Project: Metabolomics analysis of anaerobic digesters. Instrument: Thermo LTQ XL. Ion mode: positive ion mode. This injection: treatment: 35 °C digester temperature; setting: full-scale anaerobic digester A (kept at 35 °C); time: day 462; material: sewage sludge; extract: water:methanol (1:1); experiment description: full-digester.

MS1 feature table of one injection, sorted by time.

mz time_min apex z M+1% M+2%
406.072 11.89 5.3e4 - - -
233.035 11.89 4.2e4 - - -
428.054 11.89 2.9e4 - - -
459.137 11.89 2.4e4 - - -
180.894 11.89 8.0e3 - - -
130.159 11.90 2.2e5 - - -
101.071 11.90 1.7e4 - - -
146.094 11.90 1.6e4 - - -
195.079 11.92 1.4e5 - - -
96.921 11.92 4.5e4 - - -
331.077 11.92 2.4e4 - - -
207.159 11.92 1.2e4 - - -
602.190 11.92 1.1e4 - - -
192.141 11.93 9.9e4 - - -
165.109 11.93 5.4e4 - - -
595.197 11.93 4.7e4 - - -
324.078 11.93 1.7e4 - - -
130.159 11.95 2.5e5 - - -
136.940 11.95 2.3e5 - - -
180.987 11.95 5.3e4 - - -
81.987 11.95 4.8e4 - - -
138.938 11.95 2.6e4 - - -
212.106 11.95 2.1e4 - - -
320.094 11.95 1.6e4 - - -
391.103 11.95 1.5e4 - - -
448.978 11.95 1.5e4 - - -
330.059 11.95 1.3e4 - - -
308.253 11.95 1.0e4 - - -
286.095 11.95 8.9e3 - - -
288.117 11.96 3.3e4 - - -
327.070 11.96 1.0e4 - - -
104.995 11.98 4.2e4 - - -
366.054 11.98 3.8e4 - - -
324.062 11.98 2.1e4 - - -
82.945 11.98 1.6e4 - - -
166.114 11.98 7.9e3 - - -
286.099 11.99 2.3e4 - - -
98.918 11.99 1.6e4 - - -
308.080 11.99 1.5e4 - - -
326.067 12.01 7.3e4 - - -
286.108 12.01 5.7e4 - - -
164.107 12.01 2.7e4 - - -
59.061 12.01 1.4e4 - - -
308.112 12.01 1.3e4 - - -
391.284 12.01 1.3e4 - - -
308.078 12.02 1.7e4 - - -
123.091 12.04 5.6e4 - - -
610.178 12.04 2.4e4 - - -
193.144 12.04 1.6e4 - - -
166.106 12.05 5.2e4 - - -
286.107 12.05 4.9e4 - - -
269.101 12.05 1.5e4 - - -
459.634 12.05 1.5e4 - - -
266.157 12.05 1.2e4 - - -
60.063 12.05 1.2e4 - - -
151.096 12.05 1.1e4 - - -
451.150 12.06 5.1e4 2 84 -
286.122 12.08 4.3e4 - - -
268.097 12.08 4.2e4 - - -
288.117 12.08 4.1e4 - - -
593.702 12.08 3.2e4 - - -
164.114 12.08 2.8e4 - - -
596.200 12.08 1.3e4 - - -
150.094 12.08 1.3e4 - - -
122.965 12.09 1.7e4 - - -
324.078 12.09 1.6e4 - - -
265.112 12.09 1.5e4 - - -
602.687 12.09 1.1e4 - - -
308.102 12.11 7.0e4 - - -
308.089 12.11 5.2e4 - - -
164.107 12.11 3.3e4 - - -
114.091 12.11 1.8e4 - - -
452.634 12.11 1.0e4 - - -
80.948 12.12 3.0e4 - - -
215.125 12.12 1.1e4 - - -
74.096 12.14 1.6e5 - - -
362.026 12.15 9.9e3 - - -
601.188 12.17 3.5e4 1 49 -
459.637 12.17 1.7e4 - - -
77.071 12.17 1.2e4 - - -
325.073 12.18 1.3e5 - - -
326.067 12.18 9.1e4 - - -
82.026 12.18 2.9e4 - - -
450.649 12.20 1.3e5 - - -
471.354 12.20 1.9e4 - - -
286.137 12.20 1.5e4 - - -
207.159 12.20 1.2e4 - - -
494.084 12.20 8.9e3 - - -
391.103 12.20 8.4e3 - - -
112.895 12.21 1.8e4 - - -
286.132 12.21 1.6e4 - - -
391.284 12.21 1.2e4 - - -
277.061 12.21 1.1e4 - - -
330.060 12.21 8.5e3 - - -
130.159 12.23 3.4e5 - - -
118.086 12.23 1.5e4 - - -
331.081 12.23 1.4e4 - - -
308.113 12.23 1.2e4 - - -
165.109 12.24 1.1e5 - - -
286.098 12.26 2.8e4 - - -
